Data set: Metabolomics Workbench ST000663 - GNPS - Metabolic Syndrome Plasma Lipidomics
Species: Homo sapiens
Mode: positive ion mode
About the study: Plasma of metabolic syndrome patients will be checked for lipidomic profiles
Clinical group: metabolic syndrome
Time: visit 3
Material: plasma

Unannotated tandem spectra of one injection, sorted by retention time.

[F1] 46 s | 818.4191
**> 20 %** 387.193, 415.211, 432.238, 818.429
**5–20 %** 119.086, 281.139, 331.131, 404.217
**≤ 5 %** 135.080, 295.117, 370.305, 397.204, 453.172, 801.380, 801.410

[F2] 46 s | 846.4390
**> 20 %** 415.211, 432.237
**5–20 %** 119.086, 281.139, 846.440
**≤ 5 %** 135.081, 295.118, 397.200

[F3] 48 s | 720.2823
**> 20 %** 275.039, 306.082, 720.284
**5–20 %** 158.977
**≤ 5 %** 129.070

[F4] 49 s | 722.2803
**> 20 %** 277.036, 308.079, 722.280
**5–20 %** 160.973, 275.039, 276.044, 306.082, 307.084
**≤ 5 %** 129.070

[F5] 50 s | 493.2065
**> 20 %** 331.130, 387.196, 395.101, 433.153, 451.166, 493.212
**5–20 %** 175.016, 275.067, 321.025, 339.049, 377.090
**≤ 5 %** 83.052, 101.059, 117.012, 147.019, 165.028, 181.022, 227.042, 313.120, 331.157, 387.170, 451.128

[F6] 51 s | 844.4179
**> 20 %** 279.123, 413.195, 415.211, 430.223, 432.238
**5–20 %** 119.086, 263.127, 281.138, 844.424
**≤ 5 %** 133.065, 135.081, 295.120, 395.189, 397.197, 453.174, 454.172, 460.265

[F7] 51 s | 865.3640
**> 20 %** 451.153, 453.167
**5–20 %** 451.212, 865.353
**≤ 5 %** 437.200, 451.718

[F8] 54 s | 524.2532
**> 20 %** 395.102, 451.164
**5–20 %** 331.131, 377.090, 387.193, 433.153, 524.253
**≤ 5 %** 165.030, 175.016, 231.079, 275.067, 313.120, 321.031, 339.037, 369.182, 507.227

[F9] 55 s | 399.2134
**> 20 %** 119.085, 338.969, 399.216
**5–20 %** 117.068, 120.087, 147.081, 199.075, 235.144, 235.154, 256.960, 265.148, 299.169, 343.128
**≤ 5 %** 138.074, 147.072, 256.972, 339.221, 356.999

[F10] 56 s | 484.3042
**> 20 %** 88.113, 403.354, 431.354, 449.364, 484.304
**5–20 %** 413.341, 467.374
**≤ 5 %** 93.071, 100.113, 119.087, 135.116, 147.122, 215.178, 251.123, 277.212, 279.242, 303.236, 305.250, 311.235, 371.329, 389.334, 395.332, 405.370, 424.147, 448.348, 467.165, 467.417, 482.749

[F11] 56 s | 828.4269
**> 20 %** 119.086, 397.201, 414.225, 415.212, 828.429
**5–20 %** 263.126, 372.311, 432.238
**≤ 5 %** 135.082, 217.119, 247.133, 281.137, 395.921, 396.310, 399.214, 413.192, 416.243, 424.162, 427.214, 438.199, 443.257, 460.274

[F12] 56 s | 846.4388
**> 20 %** 415.211, 432.238
**5–20 %** 119.086, 281.139, 846.439
**≤ 5 %** 133.065, 135.081, 295.118, 397.200, 414.227
